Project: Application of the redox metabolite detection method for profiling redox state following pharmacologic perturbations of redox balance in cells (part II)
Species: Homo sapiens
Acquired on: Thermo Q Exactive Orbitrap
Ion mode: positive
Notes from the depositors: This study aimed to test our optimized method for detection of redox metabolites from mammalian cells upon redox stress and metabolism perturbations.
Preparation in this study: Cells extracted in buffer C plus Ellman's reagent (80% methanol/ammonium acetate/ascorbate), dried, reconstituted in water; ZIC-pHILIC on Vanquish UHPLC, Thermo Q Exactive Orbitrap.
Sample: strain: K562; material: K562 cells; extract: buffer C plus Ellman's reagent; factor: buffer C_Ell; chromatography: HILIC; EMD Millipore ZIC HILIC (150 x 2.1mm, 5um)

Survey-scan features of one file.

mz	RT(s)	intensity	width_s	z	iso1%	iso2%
292.102	515	8.5e5	15	-	-	-
230.121	515	7.9e5	28	-	-	-
393.049	515	6.6e5	13	-	-	-
142.047	515	6.3e5	9	-	-	-
207.097	515	5.4e5	15	-	-	-
317.181	515	5.3e5	13	-	-	-
230.113	515	5.1e5	15	-	-	-
198.087	515	3.4e5	9	-	-	-
467.223	515	2.0e5	9	-	-	-
353.054	515	1.7e5	15	-	-	-
458.235	515	1.7e5	13	-	-	-
788.612	515	1.7e5	24	-	-	-
247.128	515	1.7e5	9	-	-	-
230.027	517	8.0e5	19	-	-	-
761.586	517	4.3e5	28	-	-	-
84.044	517	3.6e5	13	-	-	-
193.094	517	3.4e5	11	-	-	-
430.228	517	3.4e5	15	-	-	-
390.104	517	3.4e5	11	-	-	-
245.053	517	3.3e5	9	-	-	-
416.224	517	3.3e5	9	-	-	-
329.217	517	3.2e5	9	-	-	-
304.045	517	2.4e5	11	-	-	-
164.091	517	2.0e5	17	-	-	-
732.552	517	1.9e5	21	-	-	-
138.066	519	7.4e5	13	-	-	-
259.107	519	4.9e5	13	-	-	-
335.093	519	2.6e5	9	-	-	-
220.117	519	1.8e5	11	-	-	-
104.107	521	1.0e6	17	-	-	-
950.929	521	1.0e6	11	-	-	-
251.123	521	8.7e5	11	-	-	-
112.112	521	4.6e5	26	-	-	-
296.065	523	6.5e5	11	-	-	-
572.230	523	4.2e5	11	-	-	-
154.058	525	8.0e5	11	-	-	-
666.129	525	7.9e5	15	-	-	-
131.870	525	6.9e5	19	-	-	-
132.285	525	6.6e5	19	-	-	-
336.086	525	3.2e5	11	-	-	-
87.079	527	7.6e5	17	-	-	-
136.048	527	5.4e5	15	-	-	-
249.155	527	3.7e5	11	-	-	-
87.055	530	6.6e5	19	-	-	-
612.168	530	6.1e5	11	-	-	-
361.164	532	4.6e5	9	-	-	-
518.041	532	3.9e5	9	-	-	-
951.151	534	9.1e5	6	-	-	-
951.039	534	5.6e5	15	-	-	-
112.112	534	5.1e5	11	-	-	-
94.062	534	4.6e5	9	-	-	-
405.208	534	2.4e5	11	-	-	-
213.098	536	8.4e5	24	-	-	-
83.060	536	8.4e5	11	-	-	-
132.060	536	8.0e5	9	-	-	-
145.049	536	6.9e5	28	-	-	-
420.331	536	5.7e5	19	-	-	-
371.041	536	5.6e5	11	-	-	-
338.341	536	4.6e5	17	-	-	-
687.144	536	3.6e5	13	-	-	-
376.127	536	2.9e5	9	-	-	-
186.106	536	2.0e5	9	-	-	-
234.076	538	8.2e5	9	-	-	-
157.074	538	8.1e5	13	-	-	-
391.101	538	7.7e5	9	-	-	-
118.079	538	5.7e5	13	-	-	-
319.038	538	4.3e5	9	-	-	-
143.995	538	4.0e5	9	-	-	-
299.052	538	3.4e5	9	-	-	-
502.136	540	8.8e5	11	-	-	-
244.165	540	7.5e5	13	-	-	-
377.202	540	6.0e5	11	-	-	-
156.070	540	6.0e5	11	-	-	-
950.708	540	5.5e5	11	-	-	-
248.034	540	5.4e5	9	-	-	-
158.165	540	5.3e5	149	-	-	-
163.060	540	4.4e5	17	-	-	-
544.173	540	4.1e5	9	-	-	-
127.039	540	4.0e5	11	-	-	-
183.043	540	4.0e5	17	-	-	-
171.054	540	3.7e5	9	-	-	-
237.107	540	3.7e5	11	-	-	-
760.582	540	3.4e5	17	1	52	-
524.118	540	3.0e5	9	-	-	-
199.100	540	3.0e5	17	-	-	-
194.084	540	2.8e5	28	-	-	-
235.633	542	7.9e5	15	-	-	-
162.076	542	5.6e5	15	-	-	-
214.090	542	5.3e5	17	-	-	-
277.198	542	3.4e5	39	-	-	-
209.076	542	3.1e5	9	-	-	-
144.065	542	2.7e5	11	-	-	-
433.330	542	2.1e5	11	-	-	-
399.185	542	2.0e5	9	-	-	-
686.097	545	1.1e6	13	-	-	-
170.092	545	1.0e6	24	-	-	-
625.737	545	5.3e5	28	-	-	-
152.047	545	4.8e5	45	-	-	-
665.163	545	3.8e5	11	-	-	-
470.260	545	3.4e5	9	-	-	-
